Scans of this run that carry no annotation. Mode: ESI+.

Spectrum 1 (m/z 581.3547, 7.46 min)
229.1550[100], 136.0760[37]
581.3546[34], 70.0653[28]
235.1442[20], 110.0717[18]
244.1288[15], 183.1499[14]
348.2050[13], 263.1418[11]
461.2879[4]

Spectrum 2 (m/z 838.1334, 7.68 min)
245.1132[100], 653.3659[11]
583.3250[10], 70.0656[7]
836.4639[6], 229.1544[6]
340.1597[5]

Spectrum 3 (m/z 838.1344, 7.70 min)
245.1131[100], 838.1343[61]
583.3229[11], 70.0651[10]
653.3630[9], 342.1812[8]
827.4257[7], 229.1554[6]
197.1301[3]

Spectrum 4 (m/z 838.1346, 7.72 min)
245.1129[100], 838.1313[67]
583.3238[12], 653.3611[12]
340.1608[10], 453.2449[8]
70.0650[6], 827.4293[5]
226.1179[4], 101.0708[4]
229.1544[4], 197.1288[3]

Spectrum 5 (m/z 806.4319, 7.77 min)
230.1135[100], 806.4328[42]
70.0657[14], 611.3553[10]

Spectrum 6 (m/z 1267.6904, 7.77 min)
1267.6871[100], 245.1129[10]
1256.7019[7], 653.3616[6]
1145.6348[5]

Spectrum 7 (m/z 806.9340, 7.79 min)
230.1142[100], 70.0656[14]
594.3251[8], 183.1502[7]
116.0712[5]

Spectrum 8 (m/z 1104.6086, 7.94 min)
1104.6085[100], 344.1818[26]
991.0433[25], 1093.6185[7]
228.1338[5], 200.1397[5]
308.1969[4], 472.2382[3]
926.4995[3], 818.9539[2]

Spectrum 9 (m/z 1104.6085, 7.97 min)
1104.6085[100], 344.1819[26]
991.0443[25], 1093.6151[6]
228.1345[6], 200.1388[4]
926.4935[3], 932.5192[2]
245.1138[2]

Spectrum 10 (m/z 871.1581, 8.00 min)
871.1552[100], 344.1811[91]
227.1026[26], 583.3238[17]
653.3602[16], 453.2444[14]
340.1620[10], 199.1076[9]
455.2655[8], 70.0655[8]
245.1137[8], 296.1949[6]
86.0973[3], 472.2911[3]
540.2758[3]

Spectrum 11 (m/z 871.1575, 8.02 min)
871.1574[100], 344.1818[95]
227.1031[23], 653.3618[19]
583.3251[18], 453.2473[11]
340.1618[10], 455.2636[9]
842.9876[7], 70.0654[7]
245.1150[6], 229.1186[6]
230.1134[4], 472.2912[4]
395.2656[3], 540.2794[3]
86.0968[3]

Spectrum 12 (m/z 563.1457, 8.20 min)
181.0861[100], 563.1440[89]
363.0399[76], 232.0970[16]
300.0289[14], 531.1195[10]
70.0651[5], 332.9942[3]

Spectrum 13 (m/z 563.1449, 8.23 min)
181.0855[100], 563.1440[82]
363.0395[75], 232.0962[18]
300.0289[18], 531.1185[9]
70.0653[4]

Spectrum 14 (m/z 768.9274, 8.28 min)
245.1132[100], 768.9268[33]
710.4236[18], 70.0653[11]
229.1550[8], 583.3260[7]
344.1825[5], 183.1485[5]
211.1427[3], 120.0812[3]

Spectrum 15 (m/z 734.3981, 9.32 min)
734.3947[100], 139.0500[93]
145.0970[48], 128.0703[45]
214.1188[17], 70.0293[17]
147.1132[12], 362.2695[5]

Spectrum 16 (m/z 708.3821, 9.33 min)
708.3782[100], 139.0501[77]
128.0704[58], 145.0969[49]
197.0911[16], 70.0292[14]
336.2526[14], 82.0650[7]
311.2196[5]

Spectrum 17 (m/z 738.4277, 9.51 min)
268.1279[100], 270.1439[72]
736.4095[62], 216.1337[52]
199.1070[50], 738.4252[50]
218.1492[33], 337.1496[16]
229.1542[16], 139.0504[11]
197.0919[9], 128.0709[7]
170.0820[4], 84.0811[4]
70.0293[4]

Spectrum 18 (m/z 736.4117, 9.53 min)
268.1290[100], 736.4119[77]
216.1339[62], 199.1074[43]
337.1504[17], 197.0929[11]
139.0506[10], 128.0705[8]
320.1236[7], 82.0659[6]
182.0815[5], 250.1184[4]
170.0815[3], 224.1383[3]

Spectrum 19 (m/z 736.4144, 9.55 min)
268.1288[100], 736.4106[77]
216.1340[50], 139.0501[14]
197.0917[9], 145.0979[7]
285.1565[6], 70.0286[6]
229.1548[4]

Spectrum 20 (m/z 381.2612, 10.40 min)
366.2631[100], 90.0550[17]
277.2160[15], 121.1010[14]
135.1165[8], 147.1166[6]
93.0695[6], 81.0702[5]
107.0853[4], 149.1311[3]

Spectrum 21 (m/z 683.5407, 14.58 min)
353.2657[100], 115.0859[21]
681.5759[14], 70.0647[5]

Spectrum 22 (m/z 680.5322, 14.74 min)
353.2652[100], 350.2567[49]
515.3946[22], 231.1417[9]
115.0866[2]

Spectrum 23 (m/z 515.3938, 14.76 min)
350.2568[100], 231.1418[39]
515.3951[37], 112.0275[29]
387.2410[20], 295.1932[20]
131.0009[14], 313.2050[13]
331.2150[8], 85.1006[6]
121.0327[4], 359.2628[4]
71.0849[3]

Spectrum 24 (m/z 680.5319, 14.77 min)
353.2654[100], 350.2572[54]
515.3951[23], 231.1421[9]
115.0863[2], 387.2417[2]

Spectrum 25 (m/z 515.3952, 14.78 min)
350.2574[100], 515.3957[44]
231.1424[44], 112.0277[35]
295.1938[21], 387.2417[19]
131.0015[17], 313.2042[14]
240.1483[7], 95.0854[6]
71.0857[3], 359.2628[3]

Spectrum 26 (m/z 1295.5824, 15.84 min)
659.2858[100], 1295.5825[42]
977.9369[21], 637.3035[6]
975.4539[4]

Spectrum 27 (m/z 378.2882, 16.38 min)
378.2878[100], 131.0011[52]
323.2251[35], 341.2355[28]
223.0479[15]

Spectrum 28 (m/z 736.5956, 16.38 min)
381.2964[100], 378.2882[30]
557.4422[15], 245.1583[3]

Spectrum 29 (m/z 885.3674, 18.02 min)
119.0855[100], 885.3669[60]
91.0543[15], 377.0549[10]
689.2433[8], 649.2118[6]
455.1033[5], 807.3198[5]
767.2913[5], 571.1637[4]

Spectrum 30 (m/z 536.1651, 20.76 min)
281.0510[100], 299.0620[62]
147.0656[48], 149.0449[38]
73.0471[31], 503.1073[25]
519.1387[17], 536.1655[14]
326.9664[14], 221.0842[13]
344.9773[11], 207.0321[9]
415.0362[8], 225.0429[7]
341.0192[6], 223.0633[6]
167.0551[6], 265.0213[5]
239.0955[5], 359.0293[4]
266.9993[2]

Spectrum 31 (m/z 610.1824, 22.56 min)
355.0693[100], 73.0466[78]
610.1838[74], 221.0841[64]
281.0506[51], 266.9987[48]
147.0653[43], 285.0095[37]
299.0615[36], 149.0447[31]
239.0949[29], 400.9839[21]
167.0552[10], 326.9668[9]
418.9961[5]

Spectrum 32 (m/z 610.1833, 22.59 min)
355.0695[100], 73.0468[81]
610.1843[72], 221.0843[57]
266.9988[52], 281.0508[43]
147.0653[42], 285.0096[40]
149.0445[36], 299.0617[34]
239.0952[28], 400.9848[13]
418.9953[9], 326.9673[6]
577.1258[5]

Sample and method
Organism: Burkholderia cenocepacia
MS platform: impact II
Strain: J2315
Medium: LB
Time: 48 h
Extract: C18 solid-phase extraction
Dose: 30 uM
Study: Burkholderia trimethoprim SCFM2vsLB
